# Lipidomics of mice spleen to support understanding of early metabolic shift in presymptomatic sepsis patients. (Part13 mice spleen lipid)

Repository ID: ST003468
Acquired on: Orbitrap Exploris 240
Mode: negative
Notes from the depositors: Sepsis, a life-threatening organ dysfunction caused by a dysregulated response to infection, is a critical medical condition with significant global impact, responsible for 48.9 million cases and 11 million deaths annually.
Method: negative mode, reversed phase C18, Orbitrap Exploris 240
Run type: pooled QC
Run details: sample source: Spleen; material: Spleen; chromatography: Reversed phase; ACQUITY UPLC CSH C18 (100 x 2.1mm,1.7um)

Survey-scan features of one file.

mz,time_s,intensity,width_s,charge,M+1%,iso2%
1203.173,838,3.8e6,6,-,-,-
1267.226,838,4.2e6,19,1,76,-
1277.100,839,4.8e6,6,1,126,-
1204.174,840,4.2e6,6,-,-,-
1157.168,841,8.1e6,6,1,112,-
1055.245,842,4.0e7,5,1,99,97
461.116,842,1.3e7,4,1,39,25
1086.129,842,1.2e7,7,1,100,63
1085.129,842,1.1e7,7,-,-,-
507.121,842,5.5e6,4,1,41,29
1169.237,842,3.7e6,6,1,107,103
1093.220,843,4.9e6,5,1,66,48
1091.222,843,3.4e6,5,1,105,-
789.144,844,5.5e6,4,1,72,55
1205.262,844,3.9e6,3,1,116,-
1115.212,847,2.7e7,5,1,103,-
1025.162,847,2.6e7,6,1,97,95
1098.202,847,3.4e6,7,1,98,68
1205.261,850,1.2e7,9,1,116,-
743.139,851,8.7e6,6,-,-,-
745.138,851,5.1e6,6,1,49,-
1190.235,851,3.7e6,5,1,99,78
1265.228,851,3.4e6,13,1,115,-
1321.330,852,2.6e8,3,1,127,-
1313.299,852,2.4e7,3,1,90,63
1311.299,852,1.4e7,3,1,118,-
1338.319,852,8.7e6,3,1,120,-
387.097,852,8.0e6,3,1,43,19
1390.315,852,6.6e6,3,1,101,75
202.079,852,6.1e6,5,1,13,-
1389.313,852,4.5e6,4,-,-,-
223.028,853,9.2e7,4,-,-,-
239.060,853,4.9e7,4,-,-,-
313.078,853,4.5e7,3,1,22,12
297.047,853,1.3e7,3,-,-,-
224.027,853,1.2e7,3,1,10,7
225.025,853,9.3e6,3,-,-,-
240.059,853,6.6e6,3,1,8,-
241.056,853,4.6e6,4,-,-,-
1025.252,853,3.8e6,3,1,95,95
